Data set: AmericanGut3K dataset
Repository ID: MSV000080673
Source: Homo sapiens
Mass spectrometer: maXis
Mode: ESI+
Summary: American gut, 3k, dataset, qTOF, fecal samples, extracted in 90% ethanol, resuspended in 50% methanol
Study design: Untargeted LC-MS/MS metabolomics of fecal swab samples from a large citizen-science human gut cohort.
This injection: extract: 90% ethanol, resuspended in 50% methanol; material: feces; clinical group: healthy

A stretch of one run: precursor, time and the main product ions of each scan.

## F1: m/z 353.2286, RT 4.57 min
> 125.0585 846
> 154.0806 846
> 156.0995 795
> 166.9753 795
> 181.1586 872
> 187.0272 820
> 199.0455 769
> 249.1456 923
> 308.1108 897
> 308.1673 743
> 335.2846 743
> 337.2445 872
> 351.2220 1487
> 353.2303 10000

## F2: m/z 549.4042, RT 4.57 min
> 133.0855 1240
> 179.1101 1240
> 199.1351 1451
> 200.1668 1345
> 277.1037 1055
> 317.1451 1003
> 318.1316 923
> 428.1609 1003
> 457.3080 1187
> 459.1789 1082
> 476.1704 1240
> 542.8126 1214
> 547.3614 1504
> 549.4016 10000

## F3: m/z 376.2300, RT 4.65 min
> 79.0555 1236
> 83.0850 1438
> 121.0999 4180
> 147.0836 1528
> 161.1307 2629
> 175.0749 3347
> 179.1462 2090
> 183.1019 1236
> 227.1837 1573
> 239.1615 4473
> 273.1839 1259
> 301.1646 1708
> 344.2589 4719
> 361.2864 10000

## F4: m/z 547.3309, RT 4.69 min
> 180.1006 5107
> 191.1465 1097
> 255.1479 1241
> 256.1546 1007
> 257.1657 2212
> 259.1757 917
> 297.1550 1259
> 303.1692 4873
> 304.1729 2123
> 362.2224 1061
> 420.2328 1709
> 422.2398 1475
> 545.3098 2878
> 547.3359 10000

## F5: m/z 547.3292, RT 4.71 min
> 134.1000 2042
> 180.1033 9814
> 255.1459 1926
> 257.1645 4338
> 297.1547 1554
> 303.1705 10000
> 304.1722 1438
> 420.2274 1647
> 421.2435 1671
> 422.2461 2854
> 423.2395 2065
> 482.7701 1183
> 545.3076 2830
> 547.3323 5034

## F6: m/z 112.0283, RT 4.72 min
> 76.0163 964
> 84.0153 6226
> 90.0132 1625
> 93.0204 10000
> 94.0208 1074
> 97.9878 717
> 99.0212 6035
> 102.0285 881
> 106.0260 717
> 109.0193 1350
> 112.0277 9810

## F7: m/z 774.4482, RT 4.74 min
> 118.0869 1682
> 180.1017 10000
> 181.1076 1809
> 291.1957 1333
> 303.0241 1428
> 303.1719 3237
> 304.1622 1333
> 305.1833 1396
> 357.1805 7271
> 358.1915 2158
> 359.2076 2698
> 482.2636 6221
> 484.2823 3840
> 485.2817 1587

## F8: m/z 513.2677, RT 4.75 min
> 111.0649 725
> 133.0867 607
> 147.0770 725
> 225.1836 1248
> 356.1262 674
> 356.1746 658
> 377.1288 641
> 378.2633 708
> 395.1634 607
> 450.2544 725
> 481.2461 624
> 511.2371 1063
> 511.3179 1163
> 513.2678 10000

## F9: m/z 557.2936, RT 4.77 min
> 105.0763 861
> 131.0741 815
> 133.0836 559
> 161.1293 574
> 168.1021 559
> 201.1633 604
> 217.1444 695
> 220.0203 680
> 454.2091 589
> 541.4327 619
> 554.3568 1012
> 555.2434 815
> 555.3099 831
> 557.2911 10000

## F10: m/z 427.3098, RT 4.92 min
> 171.1381 10000
> 172.1411 1132
> 409.2793 1160

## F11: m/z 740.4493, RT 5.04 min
> 171.1384 752
> 172.1426 222
> 595.3316 342
> 736.4938 196
> 740.4486 10000

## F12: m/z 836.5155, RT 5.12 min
> 145.1046 886
> 147.0633 886
> 171.1377 10000
> 172.1419 2405
> 191.1416 911
> 275.2195 937
> 309.2827 937
> 399.2187 1215
> 447.2703 1469
> 461.2029 1721
> 566.7859 1013
> 697.3652 2202
> 833.4211 988
> 836.5233 7290

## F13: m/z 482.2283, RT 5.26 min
> 107.0912 1287
> 131.0876 1732
> 191.1799 1881
> 299.1451 2302
> 344.1340 2104
> 350.1840 1213
> 405.1580 1361
> 429.3154 1188
> 443.1904 1584
> 443.3142 1163
> 461.1884 2004
> 467.2020 1188
> 468.2016 1956
> 482.2272 10000

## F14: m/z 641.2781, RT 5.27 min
> 91.0528 1168
> 133.1026 756
> 199.1487 3826
> 259.1699 523
> 323.2567 1012
> 461.2153 890
> 521.2410 1547
> 522.2394 567
> 523.0482 645
> 579.2730 712
> 581.2615 2469
> 638.3946 634
> 639.2974 2803
> 641.2799 10000

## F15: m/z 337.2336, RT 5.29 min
> 93.0666 390
> 136.0533 374
> 137.1279 421
> 141.0921 406
> 177.0915 530
> 187.1101 406
> 191.0262 374
> 203.0331 1046
> 219.1738 406
> 280.1475 577
> 301.2164 359
> 314.7373 484
> 335.2188 1404
> 337.2382 10000

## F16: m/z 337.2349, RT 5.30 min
> 81.0705 474
> 92.9824 529
> 93.0721 557
> 95.0860 780
> 136.1199 724
> 137.0931 668
> 145.0941 641
> 151.0111 891
> 227.0929 836
> 247.1770 696
> 269.0871 529
> 295.1148 501
> 298.2891 1337
> 337.2328 10000

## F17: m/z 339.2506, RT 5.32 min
> 143.0860 822
> 147.1194 737
> 161.1279 793
> 163.0669 680
> 169.0991 652
> 199.9585 935
> 221.1518 793
> 235.0452 680
> 277.1743 1161
> 317.1428 850
> 337.2007 1133
> 337.2342 1699
> 337.2797 595
> 339.2475 10000

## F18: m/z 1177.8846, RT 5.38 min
> 339.2688 600
> 357.2795 10000
> 358.2829 2566
> 375.2899 1320
> 785.5933 3379
> 786.5965 1726
> 787.6003 453

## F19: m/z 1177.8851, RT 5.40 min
> 339.2689 641
> 357.2794 10000
> 358.2829 2527
> 375.2897 1293
> 785.5929 3621
> 786.5961 1840
> 787.6005 520

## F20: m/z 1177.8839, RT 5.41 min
> 339.2686 566
> 357.2793 10000
> 358.2827 2637
> 375.2893 1316
> 785.5925 3418
> 786.5960 1716
> 787.5990 490

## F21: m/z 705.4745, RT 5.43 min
> 161.1307 437
> 175.1496 550
> 215.1787 721
> 337.2498 653
> 339.2681 573
> 355.2626 2372
> 356.2661 566
> 357.2794 10000
> 358.2830 2839
> 373.2745 2339
> 375.2888 900

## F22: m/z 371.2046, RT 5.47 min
> 89.0589 512
> 97.0644 374
> 147.1197 457
> 165.0747 484
> 237.1342 526
> 267.1883 443
> 331.2656 540
> 347.2179 429
> 353.1832 401
> 355.2444 401
> 355.2705 387
> 362.3233 677
> 369.3514 457
> 371.2036 10000

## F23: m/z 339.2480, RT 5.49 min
> 121.0322 403
> 125.0582 294
> 141.0924 261
> 197.1466 294
> 211.1212 403
> 216.0576 316
> 257.1959 327
> 291.1817 316
> 300.1338 338
> 312.1111 316
> 319.2330 305
> 337.1623 1144
> 337.2379 1503
> 339.2487 10000

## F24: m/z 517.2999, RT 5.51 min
> 161.1356 1354
> 199.1376 950
> 227.2029 1472
> 335.2365 950
> 340.2136 998
> 398.1326 974
> 423.7601 831
> 435.1391 1069
> 461.3596 1140
> 473.1678 2019
> 474.1564 1093
> 510.8031 831
> 515.2914 1164
> 517.2957 10000

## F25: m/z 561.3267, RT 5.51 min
> 131.0714 1372
> 145.1034 930
> 185.1300 1209
> 201.1603 1302
> 205.0068 930
> 227.1985 2837
> 238.0912 907
> 261.1830 4187
> 319.2257 884
> 345.1810 930
> 350.9179 1163
> 525.2823 930
> 559.2986 1558
> 561.3264 10000

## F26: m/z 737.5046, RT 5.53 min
> 115.0338 637
> 119.0584 523
> 171.1186 608
> 184.0763 537
> 199.0942 523
> 253.2159 523
> 439.2008 637
> 591.6667 580
> 620.3089 580
> 657.3551 608
> 680.2981 806
> 735.3696 1033
> 735.4860 637
> 737.5018 10000

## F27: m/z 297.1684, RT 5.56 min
> 81.0706 1129
> 96.0910 806
> 120.0895 484
> 139.0512 714
> 161.1349 599
> 167.9489 530
> 186.9248 530
> 197.1555 829
> 218.1276 692
> 237.1490 461
> 264.1149 692
> 279.2360 829
> 280.2593 1544
> 297.1659 10000

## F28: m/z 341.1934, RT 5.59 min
> 86.0940 134
> 89.0598 126
> 107.0867 111
> 124.1195 134
> 210.0495 111
> 279.2339 119
> 282.2844 126
> 323.2362 115
> 330.0364 123
> 339.2491 2751
> 341.1931 10000

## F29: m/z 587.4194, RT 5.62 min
> 89.0595 401
> 133.0861 441
> 199.1696 10000
> 200.1735 1174
> 569.3907 1208
> 570.3936 423
> 587.4200 964

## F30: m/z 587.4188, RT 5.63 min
> 89.0601 408
> 133.0863 491
> 199.1696 10000
> 200.1729 1296
> 569.3897 1306
> 570.3937 463
> 587.4191 898

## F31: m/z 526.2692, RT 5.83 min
> 119.0844 904
> 123.1153 1584
> 133.1012 1419
> 147.1159 1487
> 203.1794 3160
> 345.2035 3286
> 405.2229 5035
> 406.2235 1546
> 465.2447 6971
> 466.2478 1934
> 505.1965 923
> 523.2885 4229
> 524.2931 2168
> 526.2714 10000

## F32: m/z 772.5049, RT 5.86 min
> 117.0902 1030
> 171.1375 10000
> 172.1432 1440
> 175.1330 1008
> 215.1275 5723
> 216.1327 1317
> 233.1776 799
> 281.2496 720
> 297.2430 893
> 768.3500 626
> 769.3644 770
> 769.4088 619
> 769.4722 634
> 772.5061 5039

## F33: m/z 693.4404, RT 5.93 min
> 133.0861 670
> 171.1390 504
> 187.1412 363
> 213.1865 326
> 438.1935 357
> 507.2841 566
> 633.3126 320
> 637.3226 338
> 644.3960 381
> 689.4459 554
> 690.4465 2393
> 691.3891 381
> 691.4618 1322
> 693.4404 10000

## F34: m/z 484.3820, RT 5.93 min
> 85.1019 1086
> 89.0581 3125
> 117.0886 991
> 133.0615 1219
> 133.0849 2000
> 177.1133 1543
> 239.1463 1276
> 273.2460 1200
> 327.2030 2000
> 328.1980 991
> 467.3576 9849
> 468.3517 952
> 481.2847 1676
> 484.3853 10000

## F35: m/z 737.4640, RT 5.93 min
> 133.0912 307
> 145.1021 345
> 213.1862 815
> 214.1817 388
> 227.1967 232
> 286.1793 251
> 385.1749 370
> 439.2342 282
> 563.3714 294
> 733.4645 1704
> 734.4030 376
> 734.4739 1830
> 735.4843 2112
> 737.4636 10000

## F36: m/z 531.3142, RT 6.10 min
> 80.0567 458
> 89.0589 402
> 131.0852 277
> 199.1670 291
> 247.2079 499
> 255.2325 326
> 256.2343 347
> 311.7004 451
> 347.2460 312
> 471.3179 305
> 487.1764 291
> 528.3134 402
> 529.3326 1373
> 531.3146 10000

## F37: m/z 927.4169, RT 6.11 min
> 197.1362 493
> 301.1539 577
> 305.2291 1033
> 565.3115 705
> 627.3171 535
> 747.3583 590
> 867.4003 1952
> 868.3959 675
> 923.5719 1161
> 924.0697 480
> 924.5413 444
> 925.4477 2656
> 925.5607 809
> 927.4235 10000

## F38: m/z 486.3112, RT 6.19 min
> 89.0600 1526
> 133.0854 1209
> 166.0906 427
> 177.1117 617
> 183.1752 668
> 227.2003 10000
> 228.2039 1392

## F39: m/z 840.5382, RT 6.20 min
> 133.0861 145
> 227.2002 444
> 228.2037 240
> 639.3549 210
> 836.5884 248
> 837.5014 360
> 838.0042 259
> 838.5050 178
> 840.5380 10000

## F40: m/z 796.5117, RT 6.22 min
> 227.2013 275
> 228.2040 198
> 595.3300 282
> 792.5610 184
> 796.5121 10000

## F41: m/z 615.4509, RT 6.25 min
> 89.0600 420
> 133.0856 594
> 227.2009 10000
> 228.2048 1572
> 597.4217 1141
> 615.4524 1144

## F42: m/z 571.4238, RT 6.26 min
> 227.2009 10000
> 228.2045 1763
> 553.3944 1316
> 571.4252 791

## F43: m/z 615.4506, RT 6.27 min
> 89.0599 475
> 133.0862 514
> 227.2010 10000
> 228.2044 1713
> 597.4211 1609
> 598.4244 591
> 615.4512 1670

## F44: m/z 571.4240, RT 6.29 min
> 133.0862 440
> 227.2008 10000
> 228.2043 1732
> 553.3953 1531
> 554.3994 550
> 571.4236 956

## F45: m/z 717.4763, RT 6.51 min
> 87.0440 443
> 89.0590 637
> 133.0839 403
> 157.1232 363
> 185.1344 502
> 306.2800 567
> 308.2963 447
> 309.2858 447
> 325.2742 318
> 714.5420 676
> 714.9693 353
> 715.4581 477
> 715.5498 453
> 717.4745 10000

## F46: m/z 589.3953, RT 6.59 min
> 81.0692 286
> 87.0437 391
> 133.0909 301
> 135.1220 301
> 144.0804 356
> 237.1525 236
> 318.1093 326
> 586.0516 321
> 586.3735 306
> 586.4093 697
> 587.3476 1343
> 587.4180 822
> 587.8515 692
> 589.3923 10000

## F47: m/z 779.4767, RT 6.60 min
> 133.0856 536
> 177.1122 193
> 227.1962 641
> 228.2048 431
> 325.2711 313
> 603.3529 226
> 722.3763 176
> 775.4917 653
> 775.5307 580
> 776.4197 228
> 776.4819 603
> 776.5231 392
> 777.5005 1125
> 779.4769 10000

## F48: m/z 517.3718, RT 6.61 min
> 89.0617 235
> 121.0608 198
> 133.0881 458
> 159.1183 242
> 219.1302 198
> 255.2305 229
> 289.1967 217
> 293.2346 211
> 325.2699 291
> 355.7283 204
> 440.2482 229
> 514.9976 371
> 515.3187 1659
> 517.3702 10000

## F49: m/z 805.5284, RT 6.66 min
> 87.0451 134
> 133.0852 221
> 307.2608 205
> 309.2678 152
> 325.2702 146
> 326.2746 219
> 629.3702 158
> 749.4081 177
> 801.5717 325
> 802.5729 274
> 803.4173 150
> 803.4806 183
> 803.5919 189
> 805.5280 10000

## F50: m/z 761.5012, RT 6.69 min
> 124.0843 248
> 177.1068 320
> 227.2015 414
> 273.1798 212
> 326.2787 280
> 463.2544 271
> 465.2906 225
> 645.3583 225
> 757.5621 346
> 758.4606 202
> 759.4870 192
> 759.5573 248
> 759.9839 192
> 761.5049 10000

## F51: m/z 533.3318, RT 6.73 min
> 89.0601 1451
> 95.0857 450
> 133.0869 1438
> 227.2021 1682
> 255.2318 10000
> 256.2346 1864
> 530.8531 818
> 531.3855 2737
> 533.3305 8623

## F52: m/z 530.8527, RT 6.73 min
> 89.0604 474
> 133.0869 788
> 255.2323 10000
> 256.2359 2299
> 522.3423 514
> 529.3030 2050
> 530.8526 1166

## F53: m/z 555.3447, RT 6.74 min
> 89.0598 470
> 133.0859 430
> 227.2007 10000
> 228.2029 1887
> 255.2325 4722
> 256.2368 673
> 553.3289 677
> 553.3722 485
> 555.3438 5820

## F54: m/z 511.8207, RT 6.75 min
> 89.0600 1792
> 133.0847 1643
> 177.1131 762
> 227.2006 5237
> 228.2017 1165
> 255.2329 10000
> 256.2341 1821
> 509.3369 424
> 511.8203 8074

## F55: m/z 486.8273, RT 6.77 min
> 89.0589 1078
> 133.0852 1006
> 177.1121 478
> 211.2054 506
> 255.2324 10000
> 256.2344 2065
> 485.2798 497
> 485.3191 761

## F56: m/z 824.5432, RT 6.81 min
> 255.2329 270
> 256.2348 238
> 595.3310 211
> 820.5922 243
> 821.5945 126
> 824.5429 10000

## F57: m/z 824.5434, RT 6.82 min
> 255.2323 337
> 256.2346 259
> 595.3311 237
> 820.5905 191
> 824.5439 10000

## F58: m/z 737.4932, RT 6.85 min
> 735.4873 10000
> 737.4930 1048

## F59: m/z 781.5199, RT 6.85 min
> 779.5137 10000
> 781.5197 1042

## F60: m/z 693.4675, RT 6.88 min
> 691.4614 10000
> 693.4662 1020
